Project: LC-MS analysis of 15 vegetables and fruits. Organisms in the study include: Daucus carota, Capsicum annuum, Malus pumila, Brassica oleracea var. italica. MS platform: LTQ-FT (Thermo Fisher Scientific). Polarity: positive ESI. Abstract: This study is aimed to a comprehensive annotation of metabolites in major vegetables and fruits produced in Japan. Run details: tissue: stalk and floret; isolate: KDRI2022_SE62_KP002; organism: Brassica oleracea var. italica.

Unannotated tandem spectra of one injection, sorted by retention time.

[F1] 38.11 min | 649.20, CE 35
strong (>30%): 486.93 488.03
medium (5-30%): 307.09 308.00 324.92 325.78
weak (<5%): 292.86 306.31 343.59 385.31 402.21 436.21 439.24 450.88 452.39 469.14 470.07 481.90 517.56 520.22 527.53 584.16 614.93 618.58 626.75 631.69 633.26 638.02

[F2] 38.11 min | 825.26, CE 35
strong (>30%): 338.97 339.95 500.95 749.94 808.23 810.40
medium (5-30%): 252.86 473.58 482.21 502.01 580.36 601.35 620.29 662.95 664.12 681.44 694.38 724.48 726.23 741.04 765.97 776.58 780.11 784.55 790.19 796.26 804.12 807.37

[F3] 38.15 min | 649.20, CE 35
strong (>30%): 324.92 486.96
medium (5-30%): 307.01
weak (<5%): 468.98

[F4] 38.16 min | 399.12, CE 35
strong (>30%): 237.01
medium (5-30%): 159.95
weak (<5%): 279.05 381.08 382.12

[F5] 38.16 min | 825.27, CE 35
strong (>30%): 339.09 501.03
medium (5-30%): 260.37 303.28 320.95 579.05 658.90 663.23 667.78 676.79 708.45 712.80 753.29 770.23 771.20 780.89 788.46 798.39 802.85 806.06 807.84
weak (<5%): 269.18 525.18 645.96 661.55 677.58 681.09 730.04

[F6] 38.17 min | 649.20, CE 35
strong (>30%): 325.90 488.06
medium (5-30%): 307.07 308.04 324.94 487.04 631.71
weak (<5%): 212.72 306.35 362.17 437.75 452.11 469.04 469.93 478.47 489.28 514.68 517.67 518.46 547.22 557.06 583.77 585.08 596.28 614.40 619.56 632.47 637.48

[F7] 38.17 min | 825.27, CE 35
strong (>30%): 338.94 501.08 558.50 732.97 758.91 786.73
medium (5-30%): 340.17 422.32 528.91 586.56 610.00 613.47 624.17 649.23 663.08 664.21 748.56 750.17 751.04 752.43 754.45 757.05 757.89 766.00 789.56 801.00 806.98 808.45

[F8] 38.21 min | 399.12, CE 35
strong (>30%): 236.97
medium (5-30%): 159.94
weak (<5%): 279.03 380.99 382.06

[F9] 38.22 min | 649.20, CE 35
strong (>30%): 324.84 487.04
medium (5-30%): 307.02
weak (<5%): 468.97 631.03

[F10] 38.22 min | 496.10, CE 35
strong (>30%): 276.75 339.34 407.55 438.76 448.51 453.36 457.38 478.18 487.41
medium (5-30%): 155.89 169.11 222.70 234.00 263.21 271.51 309.92 316.15 323.11 334.18 393.38 413.37 427.15 450.13 466.52 468.62 476.90 478.85 491.61

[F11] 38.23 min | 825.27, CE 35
strong (>30%): 339.09 500.77
medium (5-30%): 321.17 386.24 398.92 442.93 486.65 501.52 601.49 645.47 662.52 670.58 675.96 681.20 691.43 719.41 740.36 760.45 770.33 771.31 774.54 789.69 791.33 800.40 805.15 806.24 807.44 812.65

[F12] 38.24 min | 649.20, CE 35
strong (>30%): 324.99 325.93 487.21 488.11
medium (5-30%): 306.95 307.99 324.38 470.14 517.73 632.06
weak (<5%): 203.22 247.16 249.20 326.56 342.23 343.85 406.17 431.91 451.17 469.15 556.59 569.92 584.02 597.57 606.31 620.02 631.38 633.63

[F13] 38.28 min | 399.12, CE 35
strong (>30%): 236.98
medium (5-30%): 159.97
weak (<5%): 279.06 381.06 382.05

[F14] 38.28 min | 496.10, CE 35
strong (>30%): 477.57 478.40 481.62 487.22 487.92
medium (5-30%): 209.07 216.00 219.21 267.35 296.36 304.27 332.05 334.11 349.24 355.18 367.27 375.24 425.24 432.15 433.22 434.20 450.71 452.09 455.11 460.40 461.82 475.37 482.69

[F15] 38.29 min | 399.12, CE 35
strong (>30%): 236.98 238.08
medium (5-30%): 160.03 161.05 280.11 382.14
weak (<5%): 245.03 249.55 279.13 323.25 346.16 364.04 381.44 383.21 390.80

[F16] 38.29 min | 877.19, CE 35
strong (>30%): 680.37 805.61
medium (5-30%): 663.86 681.25 711.08 743.51 744.14 748.88 753.33 755.55 759.91 773.56 785.60 791.06 796.40 798.08 800.89 806.39 814.90 829.02 830.99 832.48 841.46 842.35 858.04 859.06 859.96 863.30

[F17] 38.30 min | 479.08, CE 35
strong (>30%): 237.08 317.16 331.18 398.94 461.29
medium (5-30%): 160.05 279.18 298.36 308.40 316.40 318.93 332.12 343.28 353.14 361.19 379.04 380.03 395.26 397.30 403.33 415.20 419.27 431.06 433.16 443.14 460.38 462.33 479.30

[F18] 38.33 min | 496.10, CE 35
strong (>30%): 459.79 478.21
medium (5-30%): 183.88 215.16 217.10 270.31 276.20 312.92 313.97 331.20 333.03 340.84 366.97 378.25 414.88 420.42 425.31 430.33 431.41 434.25 449.62 464.18 467.31 487.23
weak (<5%): 207.91 281.94 318.35 436.37

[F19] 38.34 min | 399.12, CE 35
strong (>30%): 236.97 237.98
medium (5-30%): 159.91 161.00 280.03 381.33 382.11
weak (<5%): 202.02 279.09 346.00 364.24 383.16

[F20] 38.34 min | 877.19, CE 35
strong (>30%): 531.11 625.34 674.30 680.35 681.18 699.05 711.27 717.20 717.93 769.56 791.22 791.98 800.94 805.70 841.53 846.43
medium (5-30%): 700.29 726.64 731.70 736.34 762.01 764.95 789.11 798.25 834.02 835.87 858.30 860.88

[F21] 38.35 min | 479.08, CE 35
strong (>30%): 236.92 317.13 331.16 399.08 461.15
medium (5-30%): 160.01 279.05 329.00 332.04 346.61 349.13 350.04 379.29 381.06 390.14 407.08 415.06 419.52 443.35 470.57
weak (<5%): 152.07 204.40 308.24 342.35 377.32 417.30 462.32 467.67

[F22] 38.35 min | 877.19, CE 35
strong (>30%): 581.31 668.53 698.37 716.18 801.77 841.93 860.04
medium (5-30%): 659.78 680.33 681.19 718.43 730.72 733.03 742.69 745.61 768.34 790.34 791.57 794.47 798.16 805.25 807.29 814.32 826.40 830.34 857.09 858.89 860.77

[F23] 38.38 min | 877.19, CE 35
strong (>30%): 369.06 466.06 652.32 664.37 667.85 668.80 680.24 681.39 682.48 731.74 757.51 781.29 796.67 800.81 801.45 805.50 809.02 831.23 847.28 863.83 865.32
medium (5-30%): 759.54 763.05 766.69 772.54 833.53 860.33 861.86

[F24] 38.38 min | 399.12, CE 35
strong (>30%): 236.98 238.10
medium (5-30%): 159.96 161.00 280.18 381.21 382.25
weak (<5%): 186.17 220.17 254.12 279.10 323.11 345.85 364.17 368.02 383.06

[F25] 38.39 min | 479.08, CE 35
strong (>30%): 159.97 236.97 317.12 398.88 461.13
medium (5-30%): 170.70 236.32 279.27 284.41 287.19 294.63 308.12 331.28 332.26 350.06 365.97 375.31 378.69 403.08 414.03 415.19 425.19 427.70 431.32 442.23 443.31 462.41 470.29

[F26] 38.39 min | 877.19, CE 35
strong (>30%): 581.40 698.24 716.37 806.08 833.16 841.83
medium (5-30%): 310.08 320.12 370.15 474.25 484.33 567.34 570.62 618.17 653.22 686.20 699.71 712.00 773.41 776.25 804.48 831.25 832.09 834.60 859.47 860.38 863.74 866.01

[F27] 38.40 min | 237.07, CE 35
strong (>30%): 159.93
weak (<5%): 186.00 192.06 204.04 219.14 220.02

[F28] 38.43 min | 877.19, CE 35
strong (>30%): 581.34 716.26 860.53
medium (5-30%): 254.09 365.40 398.97 518.36 531.91 589.50 623.52 641.10 645.40 668.36 681.48 686.39 694.35 698.33 720.93 757.47 778.49 782.36 803.46 804.33 805.60 806.28 833.79 857.75 866.86

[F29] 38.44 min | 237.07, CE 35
strong (>30%): 159.91
weak (<5%): 186.10 192.00 204.01 219.00 219.87

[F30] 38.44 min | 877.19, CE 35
strong (>30%): 581.31 687.41 716.22 717.31 861.14
medium (5-30%): 423.60 506.07 554.47 582.30 607.29 608.47 686.39 694.45 695.54 698.20 699.30 733.52 737.54 781.47 786.36 788.91 797.37 812.41 834.54 842.23 854.17 862.32 866.95
